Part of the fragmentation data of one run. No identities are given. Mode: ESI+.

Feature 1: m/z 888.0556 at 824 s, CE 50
402.8894 890
412.1864 713
425.2086 904
428.0242 844
437.3368 874
445.3736 704
449.5246 999
461.1308 837
473.5671 905
507.2368 625
512.0040 890
572.0687 726
573.8562 710
599.6521 863
729.6477 712
750.0328 755
765.7892 793
821.0939 781
829.0529 670
856.5676 725

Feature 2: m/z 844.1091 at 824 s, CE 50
450.8516 829
460.1904 999
483.3239 910

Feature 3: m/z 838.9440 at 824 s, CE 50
234.7634 930
407.9025 949
682.0825 999
723.0402 911
746.9376 879

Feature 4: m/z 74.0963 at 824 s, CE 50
46.0650 102
74.0963 999

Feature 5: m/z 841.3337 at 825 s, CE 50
466.2758 248
467.1859 364
484.2921 272
524.2563 236
538.2168 220
553.3085 349
554.2883 232
648.3589 226
654.3573 900
695.7264 224
705.3799 241
767.4446 999
768.4441 308
772.9311 507
820.4957 263
831.4626 302
836.9844 258

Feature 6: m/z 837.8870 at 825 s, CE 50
88.6775 989
237.6575 999

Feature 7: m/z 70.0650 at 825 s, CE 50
41.0384 11
70.0651 999

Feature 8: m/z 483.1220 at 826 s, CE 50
52.2453 834
68.2717 890
76.3097 895
150.9624 999
175.5965 832
190.7402 826
212.6788 793
311.1881 927

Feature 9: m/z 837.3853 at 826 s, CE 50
106.7172 840
130.5464 832
155.8089 870
170.3439 948
228.4252 999
282.2730 799
316.5474 934
515.9844 872

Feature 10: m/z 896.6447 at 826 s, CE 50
110.0713 999
120.0815 305
160.9125 131
368.9816 133
421.7909 157
697.5829 151

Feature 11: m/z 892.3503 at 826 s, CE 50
110.0712 999
120.0813 166
129.1023 257
417.3917 160

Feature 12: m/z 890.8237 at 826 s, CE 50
417.2098 315
467.1846 291
553.3134 509
590.4535 286
637.3313 369
654.3594 999
655.3629 405
767.4457 931
768.4536 539
808.4443 291
866.5046 490

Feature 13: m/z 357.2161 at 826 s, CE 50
58.0652 348
168.0685 415
204.1999 219
216.8183 203
225.1268 999
302.9886 253
320.1620 227

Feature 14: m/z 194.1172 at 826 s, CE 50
58.0651 341
85.9212 95
107.0493 236
135.0442 999
194.1176 634

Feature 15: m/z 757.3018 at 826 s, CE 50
859.4187 999
4557.3931 987

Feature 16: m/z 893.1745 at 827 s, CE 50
404.2000 656
487.0815 780
491.4419 725
525.3070 775
537.5946 638
539.7950 736
566.3249 691
573.4247 708
648.4320 780
654.3724 999
673.3882 684
700.9973 732
742.4055 826
744.9045 642
799.0577 640
854.4582 810
875.4604 701
889.9568 749

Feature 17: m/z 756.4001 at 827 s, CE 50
82.4380 528
84.0808 798
86.0962 858
110.0717 999
228.4311 819
250.6625 664

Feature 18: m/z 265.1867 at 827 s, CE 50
57.2292 987
59.4866 855
70.3947 910
93.1370 961
176.0771 999

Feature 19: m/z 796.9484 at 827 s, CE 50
566.2756 786
619.2405 890
654.3636 999
738.3828 767
767.4481 830
794.8457 826

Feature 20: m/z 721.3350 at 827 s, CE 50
84.0807 639
86.0963 471
110.0711 999
138.0794 274
166.0232 291
178.0286 259
178.8270 284
517.9780 300
712.1328 293

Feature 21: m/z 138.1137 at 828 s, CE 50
42.3844 141
44.6777 143
74.0784 999
79.4137 131
82.2291 156
121.0879 190

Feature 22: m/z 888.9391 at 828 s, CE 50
110.0711 999
147.0174 873
160.0318 807
177.8456 832
192.0246 937

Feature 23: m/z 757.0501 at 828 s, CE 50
408.3285 702
426.0568 748
470.2029 789
478.6559 814
480.7120 823
500.6351 775
534.2704 999
537.3248 870
582.3349 775
645.1808 820
649.5642 751
678.6447 743
702.0264 701

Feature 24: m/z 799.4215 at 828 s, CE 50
465.7859 999

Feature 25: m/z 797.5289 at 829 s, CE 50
458.1035 995
497.2154 980
639.8495 916
654.3640 999
682.9517 817

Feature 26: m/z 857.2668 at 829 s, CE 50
110.0713 999
129.1024 657
252.8346 275
327.7536 311

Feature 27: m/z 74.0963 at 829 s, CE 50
46.0650 108
74.0964 999

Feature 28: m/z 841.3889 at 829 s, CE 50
524.2548 416
526.2838 290
553.3154 455
627.3206 301
637.3279 296
654.3575 999
749.4532 379
767.4534 868
768.4494 429
801.9549 370
837.4109 513
839.3403 550

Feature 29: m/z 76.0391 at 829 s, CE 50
64.1424 471
76.0396 999

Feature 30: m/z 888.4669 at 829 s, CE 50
110.0709 999
127.8092 657
129.0816 582
228.4229 862

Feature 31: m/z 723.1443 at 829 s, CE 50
84.0806 773
86.0963 999
110.0712 746
198.8025 622

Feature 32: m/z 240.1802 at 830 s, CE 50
52.6475 765
62.3968 816
146.9153 808
150.5520 999
211.2735 965

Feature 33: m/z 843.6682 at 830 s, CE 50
409.6871 869
583.8062 824
767.4291 999

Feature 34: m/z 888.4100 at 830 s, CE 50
110.0710 999
180.8648 647
368.1753 684
498.5570 879

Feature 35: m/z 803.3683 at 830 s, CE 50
84.0810 999
86.0968 969
110.0713 985
126.9965 551

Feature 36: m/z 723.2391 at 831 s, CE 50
96.3762 447
110.0717 999
146.2905 460
454.8340 468

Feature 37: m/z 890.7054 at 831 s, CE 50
445.2086 424
467.2730 224
527.7948 274
528.2429 222
553.3091 524
555.2805 285
569.9713 209
637.3323 286
654.3602 779
655.3622 356
656.3754 291
662.3681 269
749.4482 259
750.4493 260
767.4479 999
768.4541 495
772.4195 339
772.9254 424
796.8167 259
866.5153 315
879.4964 266

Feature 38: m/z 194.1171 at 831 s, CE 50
58.0651 333
107.0491 216
135.0440 999
194.1176 477

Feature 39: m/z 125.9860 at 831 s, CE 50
49.7992 286
87.3093 341
92.0559 284
94.2735 369
108.0445 999

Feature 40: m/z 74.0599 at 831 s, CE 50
46.0651 999
74.0601 68

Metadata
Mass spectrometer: Thermo Orbitrap Exploris 240
Run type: pooled QC
Sample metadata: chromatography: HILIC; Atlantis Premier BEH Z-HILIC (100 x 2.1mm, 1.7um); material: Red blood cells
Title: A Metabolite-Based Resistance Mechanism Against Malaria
